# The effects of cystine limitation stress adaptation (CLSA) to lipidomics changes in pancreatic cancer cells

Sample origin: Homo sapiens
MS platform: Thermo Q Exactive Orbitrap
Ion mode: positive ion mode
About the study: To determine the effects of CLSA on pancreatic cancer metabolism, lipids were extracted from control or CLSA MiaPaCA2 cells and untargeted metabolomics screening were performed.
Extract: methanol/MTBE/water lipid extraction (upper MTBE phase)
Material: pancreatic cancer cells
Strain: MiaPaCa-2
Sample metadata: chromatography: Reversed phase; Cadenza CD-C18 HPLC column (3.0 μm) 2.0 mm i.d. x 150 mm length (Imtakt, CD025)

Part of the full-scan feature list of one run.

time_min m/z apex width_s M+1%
26.75 260.1858 5.2e5 13 -
26.75 246.1337 5.0e5 51 -
26.75 199.1807 5.0e5 87 -
26.75 153.0911 4.5e5 83 -
26.75 504.3171 4.5e5 42 -
26.75 348.2747 4.0e5 34 -
26.75 435.2789 3.7e5 23 -
26.75 578.3903 3.6e5 22 -
26.75 335.1896 3.6e5 77 -
26.75 272.2222 3.4e5 24 -
26.80 696.6506 5.4e6 13 40
26.80 652.6606 4.8e6 10 47
26.80 780.7463 2.0e6 13 -
26.80 892.7960 1.6e6 37 -
26.80 166.1228 1.4e6 70 -
26.80 748.6823 1.3e6 13 49
26.80 227.2482 1.2e6 25 -
26.80 364.2331 1.1e6 46 -
26.80 223.2169 1.0e6 34 -
26.80 320.2068 1.0e6 49 -
26.80 156.1748 9.8e5 65 -
26.80 168.1748 8.9e5 23 -
26.80 195.1857 8.4e5 53 -
26.80 185.1731 7.6e5 27 -
26.80 934.8443 7.2e5 51 80
26.80 977.8939 6.9e5 45 -
26.80 463.3099 6.7e5 28 -
26.80 474.3065 6.5e5 59 -
26.80 366.2490 6.1e5 13 -
26.80 143.1544 6.1e5 20 -
26.80 154.1591 6.0e5 32 -
26.80 372.2382 5.9e5 26 -
26.80 142.1591 4.8e5 17 -
26.80 230.2116 4.7e5 57 -
26.80 276.1808 4.1e5 25 -
26.86 866.7806 3.4e6 13 53
26.86 950.8752 2.9e6 16 61
26.86 892.7382 2.6e6 16 -
26.86 866.7198 2.2e6 17 -
26.86 964.8512 1.7e6 10 -
26.86 816.7083 1.4e6 20 -
26.86 890.7808 9.3e5 31 -
26.86 199.2170 8.3e5 37 -
26.86 182.1905 7.3e5 39 -
26.86 170.1904 6.7e5 20 -
26.86 406.2439 6.3e5 28 -
26.86 213.2044 5.2e5 26 -
26.86 548.4681 5.1e5 20 -
26.86 518.3333 4.3e5 34 -
26.86 393.2680 4.1e5 25 -
26.91 1388.9593 6.0e6 12 -
26.91 754.7300 3.1e6 10 -
26.91 723.7346 2.4e6 13 -
26.91 918.7545 2.4e6 15 67
26.91 751.7657 1.9e6 13 -
26.91 936.8601 1.3e6 13 47
26.91 1002.8493 1.3e6 21 -
26.91 908.8283 1.1e6 16 88
26.91 369.3517 1.1e6 70 -
26.91 686.6437 1.0e6 20 -
26.91 141.1387 1.0e6 101 -
26.91 492.3172 1.0e6 60 -
26.91 976.8385 9.6e5 23 93
26.91 920.8273 9.3e5 42 48
26.91 478.3897 7.2e5 37 -
26.91 450.3065 6.7e5 34 -
26.91 962.8756 6.6e5 32 61
26.91 402.2488 6.4e5 28 -
26.91 422.3267 5.7e5 15 -
26.91 166.1591 5.1e5 37 -
26.91 1004.9189 5.0e5 31 -
26.91 880.7967 4.7e5 28 -
26.91 314.2327 4.0e5 65 -
26.97 383.3308 4.9e6 15 38
26.97 844.6793 2.7e6 12 -
26.97 924.8593 2.4e6 12 -
26.97 978.9060 1.6e6 12 -
26.97 784.7178 1.5e6 19 -
26.97 183.1857 1.1e6 69 -
26.97 895.8148 1.1e6 24 -
26.97 726.6998 8.6e5 15 -
26.97 964.8901 7.4e5 19 -
26.97 508.3122 7.1e5 29 -
26.97 184.2062 6.0e5 55 -
26.97 338.3418 5.8e5 29 -
26.97 436.3429 4.5e5 18 -
26.97 502.3380 4.5e5 22 -
26.97 433.2993 4.4e5 59 -
26.97 380.2795 4.3e5 25 -
26.97 364.2692 4.0e5 37 -
26.97 403.2887 3.9e5 53 -
27.02 464.3737 1.5e6 54 -
27.02 450.3582 1.1e6 37 -
27.02 778.6680 7.6e5 12 37
27.02 950.7582 5.5e5 15 -
27.02 790.7032 5.3e5 14 -
27.02 434.3118 4.7e5 56 -
27.02 480.3172 4.6e5 27 -
27.02 444.2959 4.6e5 27 -
27.02 1080.8926 4.3e5 17 -
